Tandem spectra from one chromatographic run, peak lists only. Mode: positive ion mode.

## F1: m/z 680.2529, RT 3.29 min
366.1383	257
365.1349	999
338.1068	78
337.1040	307

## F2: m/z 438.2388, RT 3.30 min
438.2393	999
421.1650	152
388.9755	129
338.0362	114
307.2672	116
297.1646	126
296.8593	127
295.1172	116
292.9555	174
283.0293	124
277.0887	160
270.1263	134
267.1133	164
251.1248	189
246.9103	180
239.0639	141
237.1442	114
226.9728	126
225.0005	232
223.1040	179
221.9166	121
212.1464	127
205.0874	137
201.0889	124
178.0733	107
143.0527	122
139.0372	212
137.0602	288

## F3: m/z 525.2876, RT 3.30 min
525.2878	999
409.9536	38
389.0944	37
375.1346	46
345.1481	58
339.1282	54
338.1089	110
337.1012	346
331.2007	37
312.1493	37
311.1708	39
306.0179	48
284.1538	36
283.1599	49
274.1081	54
267.0670	42
265.1377	44
253.0756	37
243.0500	42
233.0791	40
229.1277	47
219.0060	38
209.1140	44
209.0616	46
207.0730	60
187.0307	42
163.0783	70
131.0488	40

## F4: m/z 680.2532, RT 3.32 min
367.1428	45
366.1357	197
365.1343	999
338.1093	64
337.1035	324

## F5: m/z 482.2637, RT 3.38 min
482.2618	999
480.1095	57
479.2395	59
337.1035	154
295.0263	62
293.1474	70
289.0114	70
283.1490	68
273.9215	84
265.9840	63
265.0496	65
263.1077	56
255.0441	60
251.1204	60
248.0514	89
233.0784	70
227.0723	75
207.0976	57
201.0457	61
193.1168	61
179.0035	73
167.1647	64
153.0553	75
149.0943	62
137.0618	58
124.0381	65
123.1183	80
106.0327	60

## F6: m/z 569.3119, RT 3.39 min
569.3142	999
567.2571	74
550.2463	74
523.4280	62
512.2863	65
467.0786	81
409.9174	59
393.0228	71
381.0196	57
365.1349	59
355.1227	66
351.0331	55
338.1055	96
337.1069	271
319.1992	61
293.1193	58
292.0576	64
283.9998	55
273.0385	59
253.1461	60
253.1164	91
249.1119	466
231.1203	74
228.1294	88
186.9922	56
181.0487	97
164.9167	99
95.0815	67

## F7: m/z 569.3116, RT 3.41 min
569.3081	999
525.1404	63
515.0871	67
503.2668	69
427.0574	67
410.9120	69
406.7144	67
401.0035	67
387.1532	68
370.0016	74
368.0112	74
355.1043	108
338.1038	111
337.1024	232
335.1266	91
323.0867	66
308.0783	69
305.1323	72
278.8625	69
268.1725	64
267.1548	87
250.1081	114
249.1124	654
235.1388	71
187.0812	65
181.0930	74
181.0451	65
97.0288	85

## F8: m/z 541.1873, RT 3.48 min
541.1898	999
539.2656	141
539.1874	78
505.1749	49
481.1835	53
479.1840	186
422.9871	48
397.1403	90
349.1159	53
345.0873	63
337.1059	71
329.0811	171
309.1346	58
299.1444	71
296.1178	81
267.1537	88
249.1093	45
218.0895	54
205.0437	96
203.1050	70
195.0974	53
181.0823	89
181.0542	61
150.0597	48
138.0405	46
132.0915	45
121.1000	45
109.0677	69

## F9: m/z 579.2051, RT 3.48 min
579.2114	67
577.2181	83
417.1463	89
388.1422	64
387.1396	61
380.1753	56
368.0738	56
365.1329	156
339.1085	105
338.1094	233
337.1058	999
325.0807	58
312.2038	58
288.0529	73
287.0493	112
284.1855	61
268.1558	65
267.1561	524
265.1417	139
263.1223	63
261.0280	72
249.1121	60
233.0798	110
213.0821	58
181.0477	61
173.0619	83
167.0678	145
149.0637	96

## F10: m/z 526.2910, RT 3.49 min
526.2895	999
509.0092	205
480.4916	250
385.0848	245
372.0692	245
337.1010	698
334.1166	208
323.1947	233
293.0036	205
283.1085	222
281.1360	334
277.1366	212
267.1568	485
251.1217	282
247.1256	217
241.0636	329
231.0953	294
223.0100	208
219.0986	224
189.0962	212
181.0222	219
175.0568	238
161.0571	233
154.0592	201
151.0404	401
137.0575	362
136.0776	217
105.0311	229

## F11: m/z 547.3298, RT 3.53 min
545.1956	161
503.1619	74
437.8055	65
402.1596	58
401.1541	175
387.1097	61
385.1395	58
352.9892	72
345.0182	57
338.1038	139
337.1045	999
309.0726	58
280.1574	57
267.1523	84
261.0932	101
251.1559	61
243.0645	58
233.0768	91
217.0889	70
195.1354	55
185.0825	61
181.0594	57
166.0523	56
160.0452	57
149.0634	72
136.0704	67
133.9745	79
97.0297	62

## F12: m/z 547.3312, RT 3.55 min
545.1934	156
528.1829	63
516.2655	56
503.0853	67
402.1416	54
401.1509	257
365.1415	87
363.1271	51
339.1024	65
338.1101	206
337.1036	999
318.7631	73
317.0801	58
313.1797	54
311.1679	51
297.0531	54
282.9962	70
267.0556	78
265.0191	53
257.0833	53
233.0764	153
232.0743	69
209.1104	70
199.0764	51
185.0340	70
181.0524	85
133.0872	55
124.0404	55

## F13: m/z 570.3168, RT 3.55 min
570.3149	999
410.8467	53
406.2021	39
401.7172	53
389.1190	35
383.1602	36
367.0485	38
365.1337	47
361.2012	37
341.0859	36
337.1064	70
326.1941	39
314.0731	41
294.1465	36
267.0697	43
253.1316	44
249.1119	540
249.0550	52
233.1192	42
231.0957	42
223.1245	39
221.1097	35
210.0440	37
209.1569	38
198.9946	35
191.0687	37
180.0759	42
175.0781	53

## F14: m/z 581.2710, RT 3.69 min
337.1036	147
268.1602	139
267.1552	999

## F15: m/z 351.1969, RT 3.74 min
349.2258	78
349.1674	130
333.0240	78
325.0718	68
309.0995	113
296.1913	74
293.1184	89
290.1237	67
251.1097	69
248.0280	64
240.0727	67
223.0658	65
223.0438	84
217.1040	65
215.0231	62
203.1011	66
191.0156	68
179.0654	67
178.0092	61
161.0473	63
160.0423	999
151.0375	171
150.0620	77
149.0600	179
137.0576	73
123.0572	61
115.0423	66
114.0323	159

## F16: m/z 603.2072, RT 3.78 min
603.1994	999
601.2854	82
518.9781	85
503.1179	84
487.9391	73
442.1505	96
441.1465	156
409.0588	76
399.0323	84
394.9913	70
365.1297	229
357.1581	84
338.1037	93
337.1086	240
321.0048	86
293.1284	85
291.1185	130
263.1243	107
261.1060	136
258.2859	70
243.0566	69
211.0996	85
207.0402	70
205.0836	127
165.0901	84
163.0753	83
127.0779	95
99.0880	75

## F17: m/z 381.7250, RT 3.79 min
380.2175	542
379.1654	521
346.0964	595
310.8874	526
305.0398	515
304.1349	569
288.0950	579
283.1066	707
282.9931	526
281.1334	515
252.0947	563
240.1117	845
233.0716	558
226.1079	632
220.1849	531
219.0955	611
218.1065	733
216.0723	584
215.0312	653
195.0190	505
189.0923	595
183.0991	553
167.0745	669
161.0925	558
158.9982	574
133.0813	999
122.0589	563
95.0802	510

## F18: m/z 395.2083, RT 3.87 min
395.2032	999
393.1909	139
369.1320	89
350.8218	69
337.1566	81
311.0728	84
259.0658	120
259.0420	69
237.0270	72
232.0374	74
229.0699	69
219.0458	74
219.0184	78
215.0256	193
200.0521	69
197.0118	84
189.0933	112
185.0664	130
181.0502	80
179.0184	78
137.0607	107
133.0656	102
132.0455	67
121.1038	74
110.9750	66
106.0420	102
105.0331	93
95.0862	151

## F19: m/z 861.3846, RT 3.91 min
861.3866	999
843.5851	74
747.7159	66
697.3867	57
635.7043	57
629.1925	59
627.6670	63
618.8615	57
617.6843	57
603.2126	70
584.0192	83
571.0732	62
547.1508	65
532.2730	65
529.9509	57
519.9581	65
512.0306	85
496.4211	75
482.2788	77
453.1086	57
389.2265	73
340.2112	64
338.1125	64
337.1042	100
312.0810	73
279.1349	72
180.0780	63
137.0953	83

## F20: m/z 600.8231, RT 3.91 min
599.2318	322
598.1826	239
568.2366	233
478.3156	217
445.2658	281
401.1533	667
400.0516	279
367.6665	231
365.1315	481
351.0879	231
338.1121	237
337.1083	239
333.6833	510
331.1104	229
265.1484	279
255.0872	376
235.0923	340
229.1554	223
226.1147	283
224.1007	272
218.0860	231
210.0977	250
205.0851	999
195.0968	287
179.1019	229
173.0615	250
140.0758	223
116.0702	464

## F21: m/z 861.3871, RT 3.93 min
861.3958	999
858.5228	120
856.6184	103
783.2218	89
775.8775	101
693.0029	101
604.2006	99
603.2219	92
596.5525	102
593.7390	96
592.1525	89
591.3649	96
573.0968	104
529.5812	93
470.0603	93
465.2834	90
403.2713	107
402.2259	101
355.1191	95
337.1133	150
308.1882	101
307.2025	110
208.0789	105
167.1024	89
161.1158	91
155.1055	92
105.0697	166
81.0324	117

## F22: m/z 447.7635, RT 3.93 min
445.2346	625
445.1803	541
442.2174	425
425.2187	325
389.0514	335
388.1439	406
359.0311	335
341.0753	335
310.0657	322
289.1301	322
289.0612	406
283.1814	399
269.0496	528
249.1159	322
247.0840	448
243.1236	483
241.0761	374
233.1270	345
227.1039	622
221.1449	351
221.1211	345
210.1155	412
200.0784	370
179.0614	338
177.1149	477
151.0380	316
144.0728	367
133.0873	999

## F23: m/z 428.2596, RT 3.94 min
426.2314	89
405.0435	125
350.1235	83
349.0910	103
341.0309	89
337.1561	106
329.0580	94
325.0946	94
324.1328	89
308.1705	100
287.0828	113
264.0850	159
263.0815	429
250.0805	205
247.1053	210
246.0858	103
245.0679	357
233.0733	132
232.0671	999
228.0586	89
227.0480	125
211.0866	111
177.1173	89
153.0526	87
138.0672	98
101.0586	93
99.0844	103
80.0549	124

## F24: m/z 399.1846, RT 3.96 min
399.1885	106
382.1762	58
381.1768	176
249.0976	81
248.1015	81
247.1020	680
245.0668	60
230.0934	256
229.0920	999
227.0591	57
213.0766	46
212.0911	94
211.0856	396
193.0707	89
192.0805	49
191.0750	85

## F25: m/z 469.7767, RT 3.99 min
467.1861	180
463.2569	126
435.2244	126
413.2360	109
391.2020	123
371.1282	112
368.1377	111
337.1899	97
333.1670	209
329.0649	95
324.0996	97
293.0978	117
292.0652	95
283.1726	200
265.1436	185
261.1039	168
246.0635	99
225.1463	168
221.1408	181
190.0747	116
188.1002	126
187.1128	131
177.1149	200
175.0966	117
134.0880	138
133.0850	999
102.0678	121
89.0593	320

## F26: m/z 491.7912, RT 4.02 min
406.1935	96
350.1505	94
347.1710	103
323.1222	106
321.1242	154
311.1262	99
297.1564	147
283.1739	104
279.1038	92
253.1406	97
239.1479	138
233.0747	109
225.1517	95
221.1383	134
193.1040	91
191.1031	110
187.1109	94
177.1125	215
166.0882	92
155.0887	91
149.0603	86
144.0746	102
135.0922	88
133.0847	999
133.0640	167
107.0515	100
89.0596	197
87.0449	134

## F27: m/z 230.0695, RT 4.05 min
216.0217	40
215.0214	417
202.0136	56
197.0125	139
181.0338	58
178.9988	184
160.9904	124
150.0629	96
149.0600	556
106.0366	134
105.0333	999

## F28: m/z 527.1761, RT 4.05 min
325.0901	78
199.0570	46
185.0801	156
182.0519	139
181.0485	999
153.0531	146
140.0434	48

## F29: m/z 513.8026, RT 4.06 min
511.2929	60
511.1357	115
411.0977	87
406.4877	61
406.0992	57
365.1465	57
321.1248	55
312.1044	64
307.1800	64
307.1142	117
305.1408	168
303.1214	86
283.1215	58
283.0239	71
269.0807	69
239.1455	65
238.9836	55
234.0815	96
233.0763	999
221.1375	169
185.0794	79
177.1119	183
166.0903	87
150.0634	57
149.0633	82
144.0769	62
133.0850	286
89.0595	74

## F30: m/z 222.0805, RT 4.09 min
207.0475	137
201.0419	176
200.0461	247
199.0443	999
183.0314	55
181.0341	234
165.0595	50
163.0230	82
149.0584	140
147.0499	52
106.0371	59
105.0331	550
101.0228	61

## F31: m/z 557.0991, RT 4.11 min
367.0225	75
366.0236	200
365.0200	999
349.1939	58
349.1597	54
349.0046	62
348.0168	74
347.0098	591
286.0686	84
285.0638	453
268.0533	44
267.0511	275
249.0445	110
215.0209	61
179.0026	43

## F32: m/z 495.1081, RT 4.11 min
305.0298	73
303.0284	244
287.0657	57
286.0690	56
285.0632	999
285.0162	109
268.0526	99
267.0543	586
249.0427	290
233.0806	48
233.0336	86
216.0263	45
215.0217	829
197.0111	234
185.0776	73
181.0720	42
181.0477	176
178.9988	115
163.0258	81
160.9906	201
151.0367	214
149.0598	56
107.0498	98

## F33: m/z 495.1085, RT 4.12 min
304.0272	102
303.0291	228
287.0623	47
287.0192	44
286.0660	79
285.0638	981
285.0167	132
283.1505	77
268.0563	93
267.0536	964
250.0455	48
249.0425	330
241.0373	47
233.0298	76
215.0223	999
197.0106	438
185.0796	131
181.0498	205
180.0075	73
179.0019	234
160.9915	293
153.0536	143
151.0378	509
149.0563	64
125.0570	83
107.0505	72
105.0329	49
93.0312	76

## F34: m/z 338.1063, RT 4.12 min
286.0628	108
285.0617	154
268.0539	102
267.0547	130
250.0454	102
225.0537	99
219.0145	111
217.0270	101
216.0247	104
215.0213	999
208.0543	62
202.0223	65
199.0464	173
198.0140	121
197.0117	415
182.0446	58
181.0335	142
179.0010	374
164.9828	77
164.0256	85
163.0254	143
161.9914	97
160.9913	383
149.0599	177
106.0359	122
105.0326	765
100.9882	128
77.0400	69

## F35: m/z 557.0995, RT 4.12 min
409.6860	49
369.0482	49
367.0211	50
366.0308	109
365.0217	999
349.1923	116
347.0094	594
329.0028	80
327.2180	57
327.0236	69
303.0180	53
286.0675	66
285.0623	404
268.0582	66
267.0523	270
249.0450	165
247.0788	67
221.1411	52
215.0181	60
197.0065	98
179.0023	57
177.1128	134
160.9880	49
151.0423	59
146.0948	57
133.0841	242
109.1041	53
89.0599	164

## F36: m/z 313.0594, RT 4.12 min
297.0478	54
247.0888	80
233.0346	74
216.0238	59
215.0777	49
215.0206	648
212.9846	84
201.0385	43
199.0375	51
197.0090	280
191.0255	52
181.0504	80
181.0303	55
179.0006	186
160.9893	186
150.9796	45
150.0588	72
149.0604	460
149.0367	53
146.0144	42
105.0334	999
85.0137	46
77.0376	65

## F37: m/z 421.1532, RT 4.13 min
247.0823	175
229.0721	62
211.0951	62
211.0631	75
150.0645	65
149.0594	999
106.0378	43
105.0332	319

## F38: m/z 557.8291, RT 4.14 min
402.1250	95
393.8783	88
383.1759	86
368.0709	85
366.0231	216
365.0198	999
362.4335	84
351.2128	133
351.1805	201
350.1559	97
349.2362	110
349.1630	167
348.0140	148
347.0093	576
346.1203	149
331.1683	116
311.2081	87
309.2007	85
301.0518	89
285.0575	164
283.1814	153
233.0801	96
221.1366	235
210.1115	95
177.1115	398
166.0910	128
133.0851	408
87.0482	81

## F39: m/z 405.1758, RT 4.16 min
405.1715	178
307.1837	106
267.0506	173
258.0827	99
247.0843	98
233.0766	999
233.0324	211
232.1074	163
231.1077	386
225.0565	217
221.0663	97
215.0266	124
215.0038	105
213.0945	247
200.0473	193
199.0444	852
197.0120	222
195.0702	131
189.0420	127
181.0341	188
176.9387	109
149.0609	469
137.0566	102
119.0742	108
117.0335	104
115.0475	109
105.0351	155
98.9736	106

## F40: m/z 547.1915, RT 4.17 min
338.1052	101
337.1031	999
233.0760	139

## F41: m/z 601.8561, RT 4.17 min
593.3445	210
588.5498	127
572.3800	129
497.1594	135
437.2523	144
409.0501	201
407.0608	274
365.1338	283
351.2197	190
337.1020	210
327.2006	181
309.1891	131
285.1715	222
283.1593	147
239.1221	128
232.1252	159
229.0690	131
221.1408	272
197.0971	131
179.0665	131
178.1212	174
177.1129	999
166.0900	206
144.0777	137
133.0838	985
117.0893	204
89.0599	397
87.0472	174

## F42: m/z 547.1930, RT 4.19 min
339.1131	40
338.1071	262
337.1035	999
233.0766	151

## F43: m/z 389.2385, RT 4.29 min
335.0350	125
313.1401	118
291.1654	266
289.0500	184
285.1518	107
275.1540	151
274.1568	209
273.2115	115
273.1550	659
255.1445	251
249.0451	112
238.1348	291
237.1394	135
233.2627	133
231.1104	312
229.0792	147
227.0762	107
213.0992	173
210.0715	147
209.0653	362
195.1089	112
195.0396	172
194.0926	392
193.0911	999
160.9921	208
159.0343	128
149.0585	107
145.1068	131

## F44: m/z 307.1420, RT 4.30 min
227.0794	72
210.0720	76
209.0683	999
197.0074	43
193.0852	44
191.0614	156
173.0483	125
155.0378	94

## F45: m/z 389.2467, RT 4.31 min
389.2460	999
387.2168	53
377.0963	50
365.0507	52
318.9097	49
317.0074	56
274.0994	56
273.1541	181
265.1049	58
259.0998	55
245.1229	54
240.7589	54
231.1054	71
220.0836	56
210.0853	102
209.0687	123
201.0074	64
197.0144	104
195.0957	77
193.0900	367
182.0607	56
181.0508	139
175.0247	59
137.0638	59
129.0648	68
122.0336	58
120.0856	53
105.0344	50

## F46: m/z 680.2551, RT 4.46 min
366.1388	215
365.1922	46
365.1335	999
338.1054	147
337.1031	428
336.1914	45
335.1815	46
167.0810	43

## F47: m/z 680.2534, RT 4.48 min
409.2141	44
366.1365	298
365.1361	999
338.1064	130
337.1032	608
335.1843	60
297.1834	48
169.0973	48
155.0379	41
129.0729	61

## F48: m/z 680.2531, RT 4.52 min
366.1372	171
365.1895	46
365.1341	999
338.1046	145
337.1035	415
335.1807	82
305.1674	47

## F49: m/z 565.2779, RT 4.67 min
563.3496	64
338.1050	251
337.1026	999
335.1782	43
251.1607	192

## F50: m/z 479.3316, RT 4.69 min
457.1118	77
423.2184	68
399.0454	69
383.0499	67
358.1962	66
357.2266	73
339.0548	66
323.1767	72
294.1125	66
280.0604	88
252.1604	215
251.1620	999
250.1469	151
250.1172	77
249.1137	65
235.0890	77
233.0684	117
232.0221	74
226.0569	95
217.0838	63
209.0690	65
207.0625	63
202.1043	64
189.0889	72
183.1107	72
181.0473	82
119.0835	62
119.0363	78

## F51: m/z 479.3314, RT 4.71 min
477.2798	55
476.3263	59
443.2570	57
431.1316	64
415.3185	56
394.2527	72
379.2114	61
355.1622	84
354.0988	64
345.1351	68
339.1137	61
317.1857	59
313.0937	73
299.0576	58
281.0998	84
252.1647	105
251.1963	77
251.1599	999
251.1260	71
249.1421	111
239.0911	57
236.1029	82
233.0745	89
164.0427	56
163.0750	59
161.1306	59
159.0818	62
151.0757	92

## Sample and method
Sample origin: Homo sapiens
Acquired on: maXis
Study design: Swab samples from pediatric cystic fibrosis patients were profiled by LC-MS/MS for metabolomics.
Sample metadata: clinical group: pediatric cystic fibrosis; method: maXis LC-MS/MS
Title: Pediatric CF samples
